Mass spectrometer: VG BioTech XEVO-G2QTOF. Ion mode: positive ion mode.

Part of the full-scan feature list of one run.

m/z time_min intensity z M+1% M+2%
175.147 3.54 1.3e3 - - -
750.323 3.54 9.9e2 - - -
235.180 3.56 2.7e4 1 15 2
624.278 3.56 1.0e3 - - -
485.106 3.58 5.8e3 - - -
464.174 3.58 1.5e3 - - -
640.280 3.62 2.2e3 - - -
492.209 3.62 1.9e3 - - -
401.160 3.62 1.6e3 - - -
520.183 3.62 1.1e3 - - -
339.106 3.63 1.1e3 1 28 -
506.203 3.65 3.9e3 1 27 -
201.163 3.65 2.3e3 1 16 -
219.175 3.65 1.5e3 - - -
772.357 3.65 1.5e3 1 28 -
219.172 3.66 1.3e3 - - -
177.054 3.68 4.3e3 1 11 -
434.202 3.70 2.4e3 - - -
455.131 3.70 2.2e3 - - -
501.192 3.70 1.1e3 - - -
462.233 3.70 1.1e3 - - -
589.241 3.71 1.0e3 - - -
365.134 3.76 1.7e3 1 19 -
417.161 3.76 1.6e3 - - -
295.102 3.78 1.7e4 - - -
412.218 3.78 1.1e4 1 16 -
433.148 3.78 9.9e3 1 20 11
265.092 3.78 7.7e3 - - -
427.145 3.78 6.0e3 1 13 -
259.081 3.78 5.9e3 - - -
395.191 3.78 5.7e3 - - -
527.233 3.78 5.2e3 - - -
263.149 3.78 5.2e3 - - -
789.376 3.78 4.6e3 - - -
440.249 3.78 4.6e3 - - -
247.082 3.78 2.9e3 - - -
589.198 3.78 2.4e3 - - -
97.028 3.78 2.2e3 - - -
145.049 3.78 2.2e3 - - -
241.070 3.78 2.2e3 - - -
229.070 3.78 2.2e3 - - -
211.060 3.78 2.0e3 - - -
133.049 3.78 2.0e3 - - -
163.060 3.78 1.8e3 - - -
127.039 3.78 1.8e3 - - -
223.060 3.78 1.6e3 - - -
277.092 3.78 1.5e3 - - -
115.038 3.78 1.5e3 - - -
233.138 3.78 1.2e3 - - -
620.246 3.78 1.2e3 - - -
842.290 3.78 1.1e3 - - -
85.028 3.78 1.1e3 - - -
253.143 3.78 1.0e3 - - -
245.138 3.78 9.3e2 - - -
502.291 3.81 1.6e4 1 31 -
626.300 3.81 2.8e3 1 34 9
224.164 3.83 2.8e3 - - -
197.117 3.83 2.8e3 - - -
359.169 3.83 1.9e3 - - -
219.174 3.83 1.6e3 - - -
401.159 3.83 1.4e3 1 34 -
448.104 3.83 1.1e3 - - -
624.286 3.88 1.2e4 1 36 10
422.199 3.88 7.3e3 1 24 -
606.275 3.88 7.2e3 1 5 -
500.277 3.88 4.1e3 - - -
301.036 3.91 9.4e2 - - -
611.162 3.93 1.4e5 1 30 7
303.050 3.93 5.7e4 1 16 2
465.103 3.93 4.0e4 1 23 4
449.107 3.93 4.5e3 - - -
608.289 3.93 4.2e3 - - -
314.139 3.95 1.3e4 - - -
476.191 3.95 2.3e3 1 36 -
185.080 3.97 1.1e3 - - -
139.075 3.97 1.1e3 - - -
522.217 3.97 1.0e3 - - -
579.208 4.01 1.1e3 - - -
227.164 4.01 1.0e3 - - -
249.112 4.01 9.8e2 - - -
225.148 4.04 1.8e3 - - -
177.054 4.05 2.6e3 - - -
752.333 4.05 2.6e3 - - -
339.110 4.05 1.1e3 1 15 -
175.148 4.06 2.5e3 1 16 -
219.174 4.06 1.0e3 - - -
503.249 4.08 9.7e3 - - -
303.050 4.08 7.6e3 - - -
371.207 4.08 5.3e3 1 20 -
465.103 4.08 4.0e3 - - -
753.334 4.08 2.1e3 1 55 14
301.179 4.08 1.9e3 - - -
476.192 4.15 3.0e3 - - -
314.138 4.15 2.5e3 1 15 -
624.285 4.17 5.7e3 1 32 -
607.281 4.17 1.1e3 - - -
595.167 4.19 9.1e4 1 31 8
287.055 4.19 4.6e4 1 17 -
449.108 4.19 3.5e4 1 24 -
433.114 4.19 2.9e3 - - -
745.302 4.19 1.6e3 - - -
504.253 4.21 1.8e3 - - -
423.289 4.26 3.3e3 1 32 -
621.364 4.26 2.3e3 - - -
405.278 4.26 2.0e3 - - -
459.310 4.26 1.2e3 - - -
592.296 4.28 6.4e3 1 32 16
949.264 4.28 6.3e3 1 52 -
139.076 4.28 2.1e3 - - -
625.167 4.28 1.2e3 - - -
167.070 4.28 1.1e3 - - -
193.159 4.28 1.0e3 - - -
209.153 4.31 1.4e4 1 14 -
371.207 4.31 6.5e3 1 17 -
608.291 4.31 6.4e3 1 30 -
610.303 4.31 5.4e3 1 25 12
528.223 4.31 1.5e3 - - -
624.285 4.33 1.1e4 - - -
404.190 4.35 2.0e3 - - -
640.287 4.35 1.3e3 - - -
169.086 4.35 1.1e3 - - -
562.193 4.39 1.3e4 1 29 7
191.143 4.39 4.7e3 1 16 -
592.203 4.39 2.2e3 - - -
133.101 4.39 2.0e3 - - -
314.139 4.39 1.4e3 1 26 -
483.235 4.39 9.8e2 - - -
576.273 4.41 1.2e3 - - -
628.306 4.41 1.1e3 - - -
933.267 4.45 9.8e3 1 44 -
209.153 4.45 9.6e3 1 17 -
459.221 4.51 3.3e3 - - -
609.298 4.51 1.9e3 - - -
175.148 4.51 1.8e3 - - -
562.193 4.53 9.4e3 1 31 -
211.169 4.53 7.2e3 - - -
576.299 4.53 7.1e3 - - -
193.158 4.53 3.7e3 - - -
588.260 4.53 2.1e3 1 27 -
739.353 4.53 1.4e3 - - -
135.116 4.53 1.2e3 - - -
624.285 4.59 2.4e5 1 33 -
606.274 4.59 5.8e4 1 36 -
438.195 4.59 9.6e3 - - -
574.283 4.59 3.3e3 1 35 -
810.348 4.59 1.4e3 - - -
583.218 4.59 1.3e3 - - -
608.288 4.61 2.2e5 - - -
590.278 4.61 1.2e5 1 35 -
422.198 4.61 1.6e4 - - -
627.281 4.61 2.0e3 - - -
404.189 4.61 1.6e3 - - -
622.266 4.61 1.4e3 - - -
627.303 4.61 9.8e2 - - -
572.267 4.66 1.0e4 1 32 -
594.308 4.66 8.3e3 1 29 -
425.303 4.66 5.1e3 - - -
407.295 4.66 2.9e3 - - -
443.314 4.66 2.6e3 - - -
577.304 4.66 2.4e3 - - -
329.247 4.66 2.3e3 - - -
605.368 4.66 1.9e3 - - -
947.484 4.66 1.9e3 1 51 -
311.236 4.66 1.2e3 1 14 -
327.232 4.69 5.7e3 - - -
533.224 4.69 1.3e3 - - -
753.328 4.72 1.0e4 1 18 15
754.328 4.72 4.4e3 1 36 8
421.179 4.72 1.1e3 - - -
457.207 4.76 2.5e4 1 22 -
191.143 4.76 2.3e4 1 13 -
640.280 4.76 1.2e4 1 23 -
209.153 4.76 6.6e3 1 9 -
133.100 4.76 4.6e3 - - -
502.263 4.76 3.2e3 - - -
440.204 4.76 2.2e3 - - -
495.161 4.76 1.8e3 - - -
137.096 4.76 1.5e3 - - -
641.302 4.76 1.2e3 - - -
403.182 4.76 1.0e3 - - -
453.265 4.79 1.2e3 - - -
460.307 4.79 1.1e3 - - -
471.269 4.79 9.4e2 - - -
610.305 4.81 4.0e4 1 20 12
420.183 4.81 2.2e3 - - -
624.284 4.84 3.1e4 1 35 12
438.194 4.84 2.4e4 1 38 -
606.274 4.84 2.4e4 1 35 -
574.283 4.84 3.5e3 1 16 -
588.262 4.84 1.8e3 - - -
339.108 4.84 1.4e3 - - -
459.222 4.86 5.5e4 1 25 5
211.168 4.86 2.5e4 - - -
592.295 4.86 1.9e4 1 36 -
787.305 4.86 5.0e3 - - -
497.178 4.86 4.8e3 - - -
1082.500 4.86 4.4e3 1 36 -
603.354 4.86 2.9e3 1 31 -
788.320 4.86 1.9e3 - - -
441.209 4.86 1.3e3 - - -
175.147 4.91 4.3e3 - - -
135.116 4.91 3.8e3 - - -
622.275 4.91 2.4e3 - - -
119.085 4.91 2.0e3 - - -
621.364 4.91 1.5e3 1 37 -
327.232 4.93 1.1e4 1 18 -
405.279 4.93 6.5e3 1 29 -
443.313 4.93 2.0e3 - - -
407.291 4.93 1.9e3 - - -
1193.560 4.93 1.4e3 - - -
547.199 4.93 1.2e3 - - -
281.227 4.93 1.2e3 - - -
269.189 4.93 9.9e2 - - -
565.213 4.93 9.6e2 - - -
441.300 4.96 1.7e4 1 32 -
423.290 4.96 1.1e4 1 28 -
345.243 4.96 6.9e3 1 22 -
309.220 4.96 3.6e3 1 26 -
637.304 4.96 2.8e3 - - -
299.237 4.96 1.6e3 - - -
251.178 4.96 1.5e3 - - -
624.286 4.98 1.0e5 1 36 14
438.195 4.98 3.9e4 1 26 11
606.275 4.98 2.7e4 1 36 -
810.348 4.98 8.6e3 - - -
420.182 4.98 4.3e3 - - -
825.430 4.98 4.0e3 - - -
645.365 4.98 2.7e3 - - -
205.071 4.98 1.9e3 - - -
576.302 4.98 1.9e3 - - -
627.356 4.98 1.5e3 - - -
187.060 4.98 1.3e3 - - -
127.038 4.98 1.1e3 - - -
812.356 4.98 1.0e3 - - -
753.329 5.03 3.4e4 1 41 -
457.295 5.03 1.4e3 1 32 -
1126.542 5.03 1.1e3 - - -
608.290 5.06 2.1e4 1 35 14
592.295 5.06 1.9e4 1 40 13
459.310 5.06 5.4e3 1 35 -
533.222 5.06 4.3e3 - - -
404.188 5.06 2.8e3 - - -
149.132 5.06 1.0e3 - - -
737.333 5.09 4.8e3 1 35 -
814.292 5.09 4.6e3 1 46 13
574.285 5.11 2.8e3 1 31 -
844.311 5.11 1.9e3 - - -
219.175 5.11 1.2e3 - - -
844.301 5.15 1.6e3 1 41 -
888.358 5.15 1.4e3 1 47 -
314.139 5.17 2.3e4 - - -
535.236 5.17 2.7e3 - - -
439.282 5.17 1.2e3 - - -
567.230 5.17 9.8e2 - - -
572.270 5.20 6.5e3 - - -
549.218 5.20 3.4e3 - - -
608.290 5.24 8.9e4 1 36 13
590.279 5.24 4.2e4 1 36 -
305.247 5.24 1.2e3 - - -
1110.532 5.24 9.3e2 - - -
483.223 5.29 2.9e3 - - -
344.148 5.29 2.5e3 - - -
567.224 5.29 1.8e3 1 35 -
303.231 5.29 1.2e3 - - -
551.286 5.29 9.7e2 - - -
287.237 5.29 9.4e2 - - -
471.274 5.31 3.4e3 - - -
435.251 5.31 2.1e3 - - -
453.263 5.31 1.9e3 - - -
285.186 5.31 1.2e3 - - -
487.265 5.31 1.2e3 - - -
569.237 5.31 1.1e3 - - -
551.229 5.31 1.1e3 - - -
1187.467 5.31 1.0e3 - - -
283.169 5.33 4.7e3 - - -
285.221 5.33 1.8e3 - - -
265.159 5.33 1.8e3 - - -
569.242 5.33 1.0e3 - - -
187.097 5.33 1.0e3 - - -
1103.488 5.36 1.1e4 1 64 -
547.199 5.36 1.0e4 1 35 12
737.331 5.36 6.7e3 - - -
314.139 5.36 2.4e3 - - -
301.214 5.36 1.4e3 - - -
467.241 5.40 7.3e3 1 31 -
576.305 5.40 1.7e3 - - -
1041.536 5.40 1.2e3 - - -
1201.455 5.43 4.1e4 1 65 34
583.221 5.43 4.1e4 1 31 10
169.085 5.43 3.7e4 1 10 -
503.264 5.43 1.9e4 1 29 5
441.299 5.43 1.7e4 1 32 -
485.252 5.43 1.4e4 1 30 -
1121.498 5.43 1.2e4 1 65 -
423.288 5.43 6.4e3 1 32 -
125.096 5.43 5.7e3 1 9 -
565.211 5.43 5.6e3 1 32 10
1368.608 5.43 5.6e3 - - -
1085.477 5.43 5.3e3 - - -
123.080 5.43 5.0e3 1 10 -
449.231 5.43 4.2e3 1 38 25
1165.433 5.43 3.7e3 1 66 -
1183.447 5.43 3.0e3 1 70 32
405.279 5.43 1.5e3 - - -
431.218 5.43 1.5e3 - - -
317.173 5.43 1.4e3 - - -
1087.484 5.43 1.2e3 1 35 -
1068.466 5.43 1.0e3 - - -
547.253 5.46 2.1e3 1 35 -
397.130 5.46 2.1e3 - - -
407.256 5.46 1.9e3 - - -
1023.523 5.46 9.4e2 1 64 -
1071.501 5.46 9.3e2 - - -
574.283 5.49 9.9e3 - - -
592.292 5.49 8.0e3 1 30 -
652.239 5.49 6.4e3 1 33 -
1105.499 5.49 3.1e3 1 51 -
267.208 5.49 9.8e2 - - -
439.285 5.54 2.1e3 - - -
1204.482 5.54 1.7e3 1 60 -
215.179 5.54 1.3e3 - - -
705.346 5.54 9.4e2 - - -
287.234 5.54 9.3e2 - - -
525.270 5.56 3.4e3 - - -
682.252 5.56 2.3e3 1 34 -
301.218 5.59 1.3e3 - - -
547.254 5.61 2.2e3 - - -
643.268 5.61 1.8e3 - - -
595.239 5.65 5.3e3 - - -
453.264 5.65 3.2e3 - - -
181.122 5.65 1.8e3 - - -
203.179 5.65 1.8e3 - - -
551.287 5.65 1.5e3 - - -
435.251 5.65 1.2e3 - - -
533.221 5.67 5.7e3 - - -
205.071 5.67 1.9e3 - - -
187.059 5.67 1.6e3 - - -
127.038 5.67 1.1e3 - - -
407.293 5.70 3.1e3 1 24 -
647.380 5.70 1.2e3 - - -
441.299 5.72 6.2e4 1 32 8
423.289 5.72 2.9e4 1 30 -
1005.520 5.72 2.5e4 - - -
707.365 5.72 1.9e4 1 40 -
767.385 5.72 1.8e4 - - -
485.253 5.72 1.5e4 - - -
405.279 5.72 9.5e3 1 30 -
689.354 5.72 5.5e3 - - -
749.376 5.72 4.0e3 1 41 -
425.303 5.72 3.6e3 1 28 -
548.323 5.72 2.8e3 - - -
501.320 5.72 1.9e3 - - -
299.165 5.72 1.8e3 - - -
1087.495 5.72 1.7e3 1 50 -
255.209 5.72 1.3e3 - - -
784.413 5.75 2.3e3 - - -
255.211 5.75 1.4e3 - - -
459.311 5.75 1.3e3 - - -
551.284 5.75 1.2e3 1 35 -
273.221 5.75 9.4e2 - - -
217.194 5.79 1.9e3 - - -
301.216 5.79 1.9e3 - - -
439.285 5.81 1.8e3 - - -
305.246 5.81 1.2e3 - - -
235.204 5.81 1.1e3 - - -
1169.467 5.84 2.3e4 1 64 31
531.205 5.84 1.9e4 1 32 14
549.216 5.84 5.6e3 1 37 -
451.247 5.84 5.6e3 1 28 -
1053.486 5.84 4.1e3 1 51 21
433.237 5.84 3.2e3 1 22 -
415.227 5.84 2.1e3 - - -
381.135 5.84 1.9e3 - - -
1017.466 5.84 1.4e3 - - -
1072.528 5.84 1.0e3 - - -
513.193 5.84 9.8e2 - - -
567.227 5.87 3.9e4 1 32 10
169.085 5.87 2.6e4 1 9 1
1089.509 5.87 8.6e3 1 59 25
469.258 5.87 6.2e3 1 26 8
125.096 5.87 4.4e3 1 5 -
1071.496 5.87 4.2e3 1 67 -
123.080 5.87 4.0e3 1 8 -
1133.444 5.87 2.6e3 1 65 -
1035.477 5.87 2.1e3 1 73 35
452.251 5.87 1.3e3 - - -
1173.469 5.87 9.3e2 - - -
487.269 5.92 4.7e3 1 26 6
283.169 5.92 2.0e3 1 22 -
449.236 5.92 1.3e3 - - -
535.296 5.92 1.2e3 - - -
301.179 5.92 1.1e3 - - -
600.297 5.98 1.0e3 - - -
441.300 6.00 3.4e3 1 30 -
217.195 6.00 1.1e3 - - -
485.254 6.04 1.0e4 1 35 -
1006.522 6.04 3.7e3 1 27 -
299.164 6.04 2.9e3 - - -
548.322 6.04 2.1e3 1 30 -
281.152 6.04 2.1e3 - - -
